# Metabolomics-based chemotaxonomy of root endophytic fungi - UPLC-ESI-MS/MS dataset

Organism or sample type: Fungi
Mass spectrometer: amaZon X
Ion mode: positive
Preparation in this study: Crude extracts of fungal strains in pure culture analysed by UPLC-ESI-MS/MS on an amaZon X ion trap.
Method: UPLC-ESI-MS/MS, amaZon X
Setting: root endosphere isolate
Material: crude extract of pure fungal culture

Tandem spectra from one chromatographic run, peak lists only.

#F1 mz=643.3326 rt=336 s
[
[196.1933,28];
[301.1755,21];
[405.1145,22];
[441.1156,27];
[449.1662,28];
[505.0533,21];
[512.1938,18];
[537.2462,42];
[538.1993,22];
[556.1503,32];
[581.2639,27];
[582.8338,18];
[599.2079,100];
[599.3555,25];
[600.2733,36];
[623.1300,98];
[623.7549,29];
[624.1161,32];
[625.1722,43];
[626.2710,21];
[629.7095,28];
[641.2635,41]
]

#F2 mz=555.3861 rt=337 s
[
[252.1470,53];
[273.0435,28];
[275.1471,20];
[320.2092,25];
[361.1050,37];
[405.1468,34];
[427.0552,23];
[449.1581,42];
[467.1990,49];
[473.9451,30];
[493.1225,32];
[494.1996,46];
[495.7718,33];
[509.0559,26];
[511.2124,100];
[525.1003,32];
[535.9593,31];
[536.2679,58];
[536.9899,69];
[538.2162,62];
[538.9424,21];
[539.2776,35]
]

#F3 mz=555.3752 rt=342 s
[
[347.0538,20];
[360.0605,18];
[425.0674,17];
[458.1669,16];
[464.1064,16];
[475.5737,15];
[491.9810,36];
[494.1021,19];
[495.1831,21];
[511.2255,100];
[519.1016,18];
[520.0227,15];
[525.5229,15];
[534.6652,20];
[535.1755,43];
[535.9612,28];
[536.1426,21];
[536.9217,29];
[537.1233,16];
[538.1226,37];
[553.0841,15];
[553.5208,17]
]

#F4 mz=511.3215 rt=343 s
[
[250.9812,16];
[301.0096,16];
[426.1356,15];
[433.8030,18];
[443.9951,17];
[448.0058,24];
[463.7447,20];
[467.1823,100];
[467.8545,15];
[471.0793,16];
[473.0774,44];
[474.0887,43];
[474.2879,17];
[475.1279,73];
[476.1420,21];
[488.7125,17];
[491.8565,34];
[492.2825,18];
[493.2361,62];
[493.9854,27];
[495.1816,37];
[499.8598,16]
]

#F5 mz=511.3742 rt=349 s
[
[176.9594,24];
[267.9279,18];
[272.9716,18];
[335.0698,23];
[358.2100,22];
[362.0846,39];
[371.1468,20];
[393.1325,33];
[405.1454,32];
[421.3348,25];
[452.8961,22];
[463.5238,21];
[467.1794,100];
[468.1939,23];
[469.3669,21];
[477.0928,19];
[492.1363,33];
[493.1123,26];
[493.8457,18];
[495.1769,46];
[497.1182,18];
[497.7444,31]
]

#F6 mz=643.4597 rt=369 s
[
[196.1544,12];
[259.0273,9];
[328.0393,12];
[364.0526,37];
[428.1589,10];
[449.2168,13];
[460.1531,12];
[461.1565,13];
[488.0712,100];
[489.1364,25];
[491.2088,16];
[493.2299,19];
[511.1395,9];
[555.2020,26];
[556.2464,12];
[581.1354,16];
[599.2400,43];
[600.2465,15];
[623.9178,15];
[624.2881,16];
[625.1785,50];
[626.1412,10]
]

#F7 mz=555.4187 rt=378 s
[
[286.9907,19];
[361.1674,23];
[406.1144,18];
[409.1006,21];
[423.7069,19];
[426.0973,22];
[446.1161,25];
[461.2878,42];
[462.5548,24];
[467.1900,30];
[490.9949,36];
[493.1303,24];
[496.1843,24];
[511.1972,100];
[512.1392,35];
[517.1055,26];
[520.0100,26];
[536.1500,89];
[537.0698,46];
[538.0863,38];
[539.1785,31];
[553.6791,20]
]

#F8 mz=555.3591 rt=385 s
[
[313.0001,19];
[371.0841,20];
[424.4594,19];
[449.1851,20];
[455.1468,37];
[464.0224,19];
[467.3904,35];
[493.2505,52];
[495.1398,20];
[496.2717,24];
[507.0102,18];
[510.5531,29];
[511.2700,100];
[512.2725,24];
[524.1523,21];
[534.8140,23];
[535.0555,24];
[535.6703,24];
[536.1678,34];
[536.7198,23];
[537.2720,41];
[542.9282,21]
]

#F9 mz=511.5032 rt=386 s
[
[258.0522,3];
[279.9717,4];
[308.9710,3];
[335.1660,5];
[352.8968,4];
[361.2203,4];
[380.1004,4];
[380.9662,4];
[439.2737,3];
[451.2133,3];
[452.0007,4];
[467.0990,17];
[471.1084,3];
[476.0957,3];
[479.0085,6];
[481.2642,4];
[487.9420,4];
[492.1879,5];
[492.8836,6];
[493.1687,15];
[493.9532,3];
[495.1593,100]
]

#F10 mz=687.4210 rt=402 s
[
[373.0532,7];
[389.1412,8];
[436.0096,9];
[438.0800,100];
[462.1781,6];
[545.6793,6];
[555.2734,12];
[556.1107,9];
[581.3434,7];
[599.3278,15];
[600.1826,17];
[625.2770,8];
[639.8219,6];
[640.2542,10];
[641.4602,8];
[643.3029,16];
[646.0462,8];
[646.9932,10];
[649.9031,7];
[668.3295,33];
[669.3533,16];
[670.1534,7]
]

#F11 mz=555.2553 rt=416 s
[
[182.0002,13];
[235.1091,21];
[287.1071,13];
[291.1613,15];
[302.0770,14];
[423.1684,19];
[456.0474,14];
[467.1967,12];
[491.7317,12];
[492.0587,14];
[492.7673,12];
[494.2141,29];
[495.2613,12];
[509.9794,18];
[511.1836,100];
[512.1428,12];
[518.1765,24];
[521.3969,12];
[532.0590,14];
[535.9554,15];
[536.1981,35];
[537.2089,35]
]

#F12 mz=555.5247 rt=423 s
[
[245.0707,17];
[305.0035,19];
[310.8879,12];
[332.1312,13];
[467.1443,19];
[476.1461,12];
[492.3138,15];
[493.1369,19];
[495.0746,14];
[497.2565,33];
[511.2451,33];
[512.1562,13];
[518.2448,24];
[519.1570,100];
[520.0311,43];
[521.2382,29];
[535.2575,16];
[536.1666,36];
[537.1860,75];
[538.1433,44];
[538.8575,13];
[539.1696,16]
]

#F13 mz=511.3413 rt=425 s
[
[215.0484,19];
[233.1401,68];
[234.1658,14];
[365.1082,23];
[377.1250,53];
[377.6802,33];
[379.1510,17];
[386.1353,45];
[387.1371,15];
[397.1920,15];
[424.1883,19];
[425.1956,17];
[449.2252,41];
[451.1838,17];
[467.2137,52];
[475.0748,17];
[479.2257,29];
[491.2299,17];
[492.2164,48];
[493.2137,100];
[494.3021,24];
[495.1826,34]
]

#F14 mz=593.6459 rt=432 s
[
[301.0777,7];
[457.1654,100];
[458.1810,14];
[459.1418,5];
[577.2003,52];
[578.2352,12]
]

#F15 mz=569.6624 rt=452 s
[
[353.1680,17];
[354.2347,4];
[509.2896,100];
[510.2473,36];
[511.2468,6]
]

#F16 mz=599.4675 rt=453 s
[
[240.9758,11];
[241.9650,12];
[290.0438,8];
[305.1179,12];
[312.9974,6];
[350.0449,13];
[352.0333,46];
[353.0809,8];
[366.0542,12];
[368.0443,100];
[369.0934,10];
[423.1178,6];
[435.2315,8];
[436.1039,52];
[437.1647,9];
[532.0909,8];
[554.6481,7];
[555.2652,23];
[556.2308,6];
[557.2833,9];
[581.0173,9];
[582.0674,8]
]

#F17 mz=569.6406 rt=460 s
[
[281.1483,2];
[353.1843,12];
[371.1978,3];
[483.1447,2];
[509.2466,100];
[510.2847,36];
[511.3165,6];
[545.8967,2];
[550.0965,2];
[552.1277,3];
[553.0674,2];
[553.2865,3]
]

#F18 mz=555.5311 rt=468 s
[
[227.0963,12];
[273.0231,9];
[290.9786,9];
[389.1850,100];
[393.2114,10];
[405.1567,12];
[409.1471,16];
[425.7115,9];
[460.0533,12];
[467.0670,11];
[471.0984,10];
[488.1901,9];
[491.8892,9];
[511.1765,49];
[519.0858,15];
[520.1315,14];
[521.1715,10];
[536.1122,22];
[536.8334,23];
[537.1027,31];
[538.0469,33];
[545.6354,10]
]

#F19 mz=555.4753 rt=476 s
[
[241.9281,16];
[243.0692,15];
[371.0568,17];
[389.1570,80];
[415.1472,23];
[449.0495,14];
[484.1230,18];
[491.1718,15];
[491.5206,17];
[492.8606,20];
[497.0840,14];
[511.1851,100];
[518.1174,18];
[520.2811,34];
[531.3304,15];
[536.3168,15];
[537.0162,33];
[537.3460,14];
[538.0884,35];
[538.3837,18];
[539.1833,33];
[540.1353,19]
]

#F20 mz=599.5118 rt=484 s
[
[233.1644,14];
[257.0847,28];
[302.0255,18];
[392.0539,22];
[406.1241,14];
[421.1154,13];
[448.6804,14];
[471.0420,13];
[493.1840,18];
[511.1889,38];
[513.2687,20];
[536.0520,21];
[537.1560,18];
[555.2121,100];
[564.1276,22];
[579.2234,14];
[580.1119,23];
[580.4847,15];
[581.0732,58];
[582.2137,29];
[582.8528,14];
[583.3174,33]
]

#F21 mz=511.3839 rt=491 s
[
[198.9792,15];
[271.9477,12];
[306.0858,13];
[329.0228,15];
[347.0216,13];
[383.2851,12];
[393.1953,14];
[442.5223,17];
[449.1351,14];
[450.2273,28];
[451.2189,16];
[452.0228,13];
[464.1820,14];
[465.1170,29];
[467.1629,80];
[472.8100,14];
[477.8657,15];
[491.7267,13];
[492.2220,42];
[493.2317,100];
[494.2016,62];
[495.2311,27]
]

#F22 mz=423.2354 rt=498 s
[
[156.9939,22];
[194.9125,30];
[223.0098,21];
[293.0842,16];
[294.9805,39];
[295.1862,21];
[296.0074,23];
[297.2381,16];
[310.0116,17];
[316.0260,16];
[351.1161,27];
[362.1417,16];
[369.1723,29];
[380.1414,16];
[388.4281,23];
[401.0763,18];
[403.2341,29];
[404.2477,28];
[405.2275,100];
[406.1435,28];
[407.2137,17];
[414.2304,38]
]

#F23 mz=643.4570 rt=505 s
[
[214.0828,80];
[227.0863,64];
[412.1779,31];
[429.9640,25];
[454.0670,47];
[457.0841,40];
[472.0391,57];
[511.2372,30];
[537.2831,27];
[555.1913,35];
[556.0990,35];
[581.2029,27];
[596.1561,29];
[599.2795,92];
[600.2733,36];
[606.3667,30];
[612.1080,29];
[624.3090,100];
[624.9677,34];
[625.4118,26];
[626.3051,52];
[641.2912,58]
]

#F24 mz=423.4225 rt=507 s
[
[185.0219,13];
[223.0877,28];
[229.0917,14];
[239.1516,12];
[241.2284,18];
[263.1423,15];
[277.1263,38];
[295.0462,18];
[303.1194,22];
[353.1468,11];
[359.1417,26];
[365.0783,13];
[369.0689,100];
[375.2217,16];
[377.2770,12];
[378.1663,14];
[379.2220,14];
[403.2092,20];
[404.1518,21];
[405.2086,44];
[406.2166,34];
[409.9593,22]
]

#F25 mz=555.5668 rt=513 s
[
[186.8972,17];
[235.0759,16];
[239.0337,35];
[362.0533,21];
[369.0530,17];
[392.1412,19];
[406.1161,16];
[423.2343,29];
[471.2762,53];
[479.2092,18];
[493.2450,67];
[494.2292,53];
[509.3673,22];
[511.1931,100];
[517.3656,18];
[520.2988,28];
[521.2635,36];
[527.0776,23];
[536.2552,26];
[537.1290,33];
[538.0861,17];
[538.4460,48]
]

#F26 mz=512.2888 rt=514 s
[
[236.1081,14];
[467.1770,3];
[493.2597,2];
[494.3391,100];
[495.2968,31];
[496.3181,7]
]

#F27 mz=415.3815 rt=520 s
[
[114.9426,3];
[117.0246,3];
[119.0646,100];
[120.1311,15];
[127.0554,6];
[133.0119,18];
[151.1138,5];
[247.0558,6];
[251.1521,4];
[259.0479,4];
[277.0686,15];
[278.0377,5];
[279.0279,6];
[294.7135,2];
[295.0491,31];
[296.1294,2];
[397.1394,17];
[398.1594,4]
]

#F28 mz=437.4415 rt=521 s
[
[133.0532,4];
[221.9593,6];
[225.2718,4];
[231.1468,4];
[239.1416,5];
[244.9595,3];
[260.0300,3];
[299.1217,4];
[303.0620,100];
[303.9913,13];
[315.0847,3];
[319.0726,9];
[371.3032,4];
[377.1258,9];
[378.0661,3];
[392.1469,3];
[393.3468,4];
[403.1999,3];
[407.1445,17];
[411.1156,3];
[418.2091,3];
[419.1664,4]
]

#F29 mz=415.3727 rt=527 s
[
[115.0807,3];
[119.0750,100];
[120.0714,7];
[121.1488,3];
[127.0438,5];
[133.0599,15];
[151.0990,6];
[227.0154,2];
[229.0358,3];
[247.0469,5];
[251.1135,3];
[259.0194,5];
[277.0628,12];
[277.7638,3];
[279.0190,3];
[295.0293,28];
[300.9611,2];
[351.8965,3];
[396.2728,3];
[397.1673,16];
[398.1668,3];
[399.1008,2]
]

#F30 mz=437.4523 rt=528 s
[
[243.0117,6];
[266.1157,6];
[275.1834,8];
[282.0529,6];
[283.2013,6];
[303.0618,100];
[304.1125,14];
[319.3286,10];
[321.1498,8];
[367.9949,6];
[377.1304,11];
[393.1538,7];
[401.1494,7];
[407.1166,6];
[409.1100,6];
[417.8998,6];
[419.1572,29];
[420.1454,10];
[421.2422,8];
[429.0556,17];
[429.8673,9];
[431.6783,6]
]

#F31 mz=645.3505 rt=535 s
[
[353.1671,3];
[508.2320,3];
[509.2931,48];
[510.2573,14];
[511.2441,3];
[643.3001,100]
]

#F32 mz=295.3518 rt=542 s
[
[111.1270,2];
[121.0870,4];
[123.1177,6];
[133.1251,3];
[135.0345,6];
[139.1255,5];
[149.0562,3];
[151.0682,4];
[157.0641,11];
[161.1169,11];
[163.0752,3];
[173.0875,4];
[175.0915,8];
[179.0537,6];
[189.0691,3];
[207.1581,2];
[231.1832,6];
[241.1569,14];
[249.1767,5];
[259.2077,16];
[277.1830,100];
[278.1367,13]
]

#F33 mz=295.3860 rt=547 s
[
[105.0536,3];
[107.1212,3];
[123.1210,4];
[133.1010,4];
[135.1000,5];
[151.1617,3];
[153.1186,4];
[157.0915,9];
[159.1192,4];
[161.0782,10];
[167.0150,3];
[168.8968,3];
[175.0582,8];
[179.1815,8];
[193.0140,3];
[231.1244,6];
[235.0768,3];
[241.1853,11];
[249.1441,9];
[259.1396,11];
[277.1783,100];
[278.1664,5]
]

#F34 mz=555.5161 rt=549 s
[
[222.1207,24];
[348.1158,22];
[353.0338,23];
[371.0316,23];
[419.1155,25];
[443.8980,26];
[467.2295,34];
[492.3263,24];
[494.0723,33];
[511.2556,89];
[519.9302,23];
[524.0844,25];
[535.7516,28];
[536.1444,43];
[536.4269,23];
[536.8693,27];
[537.2927,82];
[538.1191,55];
[538.3204,45];
[539.0513,100];
[545.2407,30];
[547.5344,22]
]

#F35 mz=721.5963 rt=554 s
[
[296.0247,11];
[313.1083,14];
[337.0522,13];
[355.0888,29];
[356.0570,15];
[371.1966,27];
[473.1706,13];
[481.2580,13];
[499.2259,100];
[500.1790,23];
[517.2661,63];
[518.2622,23];
[545.3056,16];
[656.1724,20];
[659.1868,24];
[685.0483,14];
[701.9631,13];
[702.2873,16];
[703.0999,27];
[703.3524,45];
[705.3285,16];
[719.2859,12]
]

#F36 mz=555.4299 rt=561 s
[
[169.1099,20];
[185.0653,45];
[186.9954,29];
[311.1295,31];
[332.0682,28];
[337.1189,54];
[351.1442,31];
[355.2290,33];
[444.2406,23];
[449.7093,23];
[452.4281,36];
[467.2444,35];
[493.2156,26];
[497.1683,25];
[511.1636,74];
[524.9992,44];
[526.0119,38];
[537.1221,31];
[537.9827,22];
[538.9069,100];
[539.1761,54];
[539.4437,24]
]

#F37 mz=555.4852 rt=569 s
[
[187.0861,27];
[289.0706,58];
[337.1367,33];
[354.8580,27];
[371.1412,34];
[423.1328,37];
[449.1961,69];
[487.0362,32];
[493.1299,40];
[494.3602,33];
[496.3649,55];
[511.2423,71];
[520.8414,29];
[523.9978,37];
[524.1722,32];
[525.0288,48];
[536.1536,79];
[537.2371,100];
[537.9187,62];
[538.3230,79];
[539.0382,73];
[543.1390,37]
]

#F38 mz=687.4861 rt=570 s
[
[343.1704,21];
[393.1304,58];
[479.1787,69];
[480.2491,23];
[481.1817,19];
[483.1784,21];
[529.1941,43];
[555.3007,20];
[581.1570,21];
[599.1720,21];
[600.2131,28];
[625.3093,27];
[626.1818,20];
[643.2800,81];
[644.3097,32];
[650.3651,17];
[651.4814,19];
[667.2419,34];
[667.5173,35];
[668.3624,100];
[668.8585,19];
[669.3009,38]
]

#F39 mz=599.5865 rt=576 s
[
[201.1004,100];
[311.0895,62];
[328.9595,27];
[333.2173,22];
[353.2856,27];
[391.1485,46];
[392.1060,70];
[401.1896,91];
[405.2976,24];
[443.1500,33];
[449.2804,25];
[467.2109,37];
[493.2494,33];
[511.1497,63];
[531.8975,26];
[537.3444,27];
[541.1681,24];
[547.0963,53];
[555.2345,66];
[559.8969,45];
[580.0743,24];
[582.5645,91]
]

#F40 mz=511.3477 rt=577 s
[
[256.0399,68];
[267.0763,48];
[283.1157,59];
[303.1395,49];
[352.9905,69];
[405.2261,78];
[406.2049,42];
[411.0254,55];
[432.7720,45];
[449.0780,52];
[464.1369,56];
[466.0327,45];
[467.1453,74];
[469.0616,66];
[476.2520,69];
[478.6783,49];
[484.3530,42];
[492.2911,100];
[493.1098,88];
[494.2037,77];
[494.4017,74];
[503.2094,51]
]

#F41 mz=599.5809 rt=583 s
[
[201.0423,75];
[281.0843,21];
[328.9084,43];
[332.0916,22];
[401.1530,73];
[437.2638,20];
[467.2246,21];
[492.2105,35];
[511.0141,22];
[511.2171,44];
[529.1589,25];
[538.0116,23];
[539.3424,20];
[552.1266,37];
[553.9874,21];
[555.1454,85];
[560.9625,23];
[580.2871,21];
[580.7729,20];
[581.3306,100];
[582.2667,70];
[583.1298,26]
]

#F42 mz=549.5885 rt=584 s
[
[244.0822,2];
[271.1647,3];
[295.0472,4];
[299.1575,3];
[343.1852,100];
[344.2007,15];
[360.3343,2];
[378.7664,3];
[392.1590,9];
[393.1373,86];
[394.1684,17];
[395.1222,6];
[443.0979,2];
[490.1017,2];
[514.0608,4];
[526.8972,3];
[530.0747,2];
[532.1804,4];
[532.6558,3];
[533.2069,90];
[534.2178,10]
]

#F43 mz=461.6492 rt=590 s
[
[255.1465,31];
[256.1840,5];
[304.1042,9];
[305.0850,100];
[306.0887,11];
[307.0576,6];
[445.2634,5]
]

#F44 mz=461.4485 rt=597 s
[
[255.1113,25];
[261.1801,14];
[262.1603,20];
[304.1652,6];
[305.0918,70];
[306.1230,15];
[307.1613,3];
[349.1573,3];
[361.1989,3];
[385.6781,2];
[391.3345,3];
[415.2675,3];
[419.1919,3];
[425.2723,7];
[426.4330,4];
[442.3366,10];
[443.0476,5];
[443.2796,11];
[444.2682,8];
[445.2105,100];
[446.1537,6];
[454.2260,2]
]

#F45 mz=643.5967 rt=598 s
[
[299.0568,11];
[332.0864,13];
[355.1450,7];
[357.0950,8];
[408.1484,9];
[409.0824,5];
[423.3817,10];
[527.0831,10];
[556.2578,5];
[566.1007,8];
[582.2303,38];
[583.1812,8];
[599.0715,10];
[600.1488,47];
[601.1712,100];
[602.1953,23];
[603.1989,7];
[624.0745,11];
[625.3055,10];
[626.1187,6];
[627.3324,7];
[627.6624,5]
]

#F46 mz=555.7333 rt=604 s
[
[185.0863,47];
[186.9732,34];
[221.0552,17];
[230.7409,17];
[336.7729,27];
[337.0537,27];
[385.1294,16];
[428.1781,16];
[437.0532,16];
[452.5535,18];
[470.0337,15];
[476.8034,21];
[493.1759,20];
[511.2108,85];
[519.2394,17];
[524.1833,22];
[534.8813,21];
[536.2071,18];
[537.2004,43];
[538.5018,34];
[539.1678,100];
[539.2780,19]
]

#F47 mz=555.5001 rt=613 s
[
[169.1270,32];
[235.0181,32];
[274.9593,27];
[337.1821,37];
[353.0853,50];
[354.9330,22];
[371.2277,22];
[398.0218,21];
[423.1553,25];
[497.1957,41];
[504.2720,31];
[509.5536,34];
[511.1961,63];
[512.2543,29];
[513.1700,24];
[521.0920,34];
[536.3102,25];
[537.1788,22];
[538.3884,36];
[539.2794,100];
[540.3052,23];
[547.2470,21]
]

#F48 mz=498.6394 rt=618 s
[
[236.1299,11];
[480.3491,100];
[481.3201,35];
[482.2985,4]
]

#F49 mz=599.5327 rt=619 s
[
[227.0468,30];
[240.1376,7];
[272.2093,12];
[301.1356,8];
[320.0354,11];
[335.1779,8];
[361.1781,6];
[395.2174,77];
[396.2579,11];
[405.1323,7];
[413.2707,100];
[414.1481,17];
[484.2141,7];
[537.3193,24];
[555.2162,9];
[556.3473,7];
[565.0862,6];
[580.4156,8];
[581.3324,17];
[582.3088,23];
[582.5726,9];
[583.2087,13]
]

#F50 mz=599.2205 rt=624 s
[
[209.0660,10];
[297.0563,7];
[301.0598,8];
[320.1047,10];
[351.1837,12];
[395.1887,90];
[396.2068,20];
[411.1813,34];
[412.2153,21];
[413.2155,9];
[467.0831,8];
[483.2351,100];
[484.2189,34];
[535.4141,12];
[536.2602,15];
[537.2584,9];
[555.2236,21];
[579.3719,14];
[580.3816,10];
[581.1492,11];
[582.3868,32];
[583.3550,20]
]

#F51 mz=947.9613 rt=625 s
[
[389.1346,98];
[390.1339,16];
[395.2423,15];
[413.2071,3];
[575.2526,100];
[576.2504,29];
[577.2717,6];
[581.3254,31];
[582.3173,8];
[599.3629,3];
[600.3191,3];
[761.3943,79];
[762.3961,30];
[763.4592,2];
[785.5568,16];
[786.4832,9];
[885.5779,6];
[886.4943,3];
[911.4845,2];
[929.2673,3];
[930.4843,2]
]

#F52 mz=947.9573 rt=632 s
[
[371.1732,3];
[389.1688,83];
[390.1472,11];
[395.2542,14];
[413.2797,5];
[515.2924,4];
[573.2777,3];
[575.2878,100];
[576.2408,26];
[581.3295,28];
[582.3322,11];
[599.3854,5];
[701.3947,4];
[761.3858,70];
[762.4011,23];
[763.4514,4];
[785.4822,14];
[786.4476,6];
[885.5331,9];
[886.5473,8];
[908.5131,5];
[909.3367,3]
]

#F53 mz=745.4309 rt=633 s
[
[337.2345,85];
[338.1927,10];
[354.7581,19];
[355.1683,67];
[373.1704,56];
[415.2275,13];
[521.1208,9];
[521.3414,10];
[522.2368,8];
[523.3218,100];
[524.3811,11];
[539.3239,13];
[540.3581,10];
[541.2956,94];
[542.3838,15];
[724.4607,10];
[725.3942,43];
[726.4142,21];
[727.3452,81];
[727.5232,10];
[728.2806,19];
[728.4713,7]
]

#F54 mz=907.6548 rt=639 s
[
[313.0687,21];
[337.1788,43];
[355.1691,57];
[372.8696,19];
[373.1691,24];
[481.2971,22];
[499.2477,100];
[516.8629,18];
[517.2550,96];
[523.2726,71];
[541.0115,19];
[541.3191,21];
[667.3732,22];
[685.3314,55];
[703.3574,66];
[727.2775,41];
[727.4833,27];
[823.3545,57];
[871.4436,24];
[886.4864,17];
[887.3570,16];
[889.5173,54]
]

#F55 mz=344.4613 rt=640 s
[
[102.0376,52];
[118.0820,18];
[120.0664,91];
[121.0230,13];
[175.9904,5];
[184.1792,7];
[240.1656,61];
[241.1433,13];
[262.0842,8];
[268.2162,6];
[282.2093,8];
[287.0481,8];
[298.2124,6];
[300.3046,100];
[301.1180,9];
[301.3184,11];
[324.3339,14];
[325.2872,7];
[326.3380,6];
[327.1587,13];
[335.1805,15];
[342.6525,10]
]

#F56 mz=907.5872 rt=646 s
[
[295.1707,6];
[313.1259,11];
[331.1309,6];
[337.2364,19];
[355.1720,15];
[373.1827,11];
[481.2196,9];
[499.2439,11];
[517.1885,11];
[523.3462,20];
[541.2862,23];
[667.3646,11];
[685.3582,41];
[686.3296,7];
[701.3907,7];
[703.3315,100];
[704.2926,48];
[727.3422,15];
[885.4279,6];
[886.5266,8];
[889.4189,27];
[890.4445,11]
]

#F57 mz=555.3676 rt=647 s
[
[369.1826,100];
[370.1806,19];
[377.3297,21];
[395.2383,90];
[396.1578,29];
[429.2747,25];
[449.1237,24];
[460.7718,23];
[464.8031,21];
[467.2342,25];
[493.4059,49];
[494.2772,22];
[495.2075,27];
[511.1628,35];
[512.5844,30];
[527.4595,36];
[536.2821,71];
[537.2920,30];
[537.9301,20];
[538.3955,53];
[538.9202,21];
[539.3495,25]
]

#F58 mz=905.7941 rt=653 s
[
[295.1003,17];
[313.0849,17];
[353.1605,12];
[355.0984,11];
[371.1144,18];
[498.9769,7];
[523.3162,9];
[531.2299,39];
[532.3395,13];
[539.1619,12];
[557.2664,14];
[665.2249,7];
[683.3015,45];
[701.3217,100];
[702.2740,11];
[707.2751,20];
[717.3674,45];
[718.3349,15];
[725.3486,72];
[743.4234,14];
[744.2752,7];
[887.5192,11]
]

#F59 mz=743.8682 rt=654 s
[
[336.7360,9];
[337.1949,34];
[353.0917,16];
[355.1707,17];
[371.2008,16];
[372.1179,22];
[505.2489,29];
[521.2662,11];
[522.2623,9];
[523.1931,31];
[523.4000,16];
[524.2798,13];
[539.2423,25];
[540.2728,9];
[557.1606,7];
[558.1918,6];
[707.4396,15];
[708.3830,14];
[724.5460,6];
[725.0010,30];
[725.3469,100];
[726.4096,41]
]

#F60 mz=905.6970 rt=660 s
[
[295.1495,5];
[369.1903,7];
[371.1722,25];
[531.2042,100];
[532.2130,25];
[539.1880,7];
[557.2753,8];
[558.3020,5];
[683.0848,4];
[683.3558,7];
[701.3091,29];
[707.3828,6];
[717.3657,58];
[718.3817,20];
[719.3557,5];
[725.2261,10];
[741.4247,10];
[742.4753,6];
[743.3717,20];
[744.4245,7];
[885.4305,8];
[887.4454,4]
]
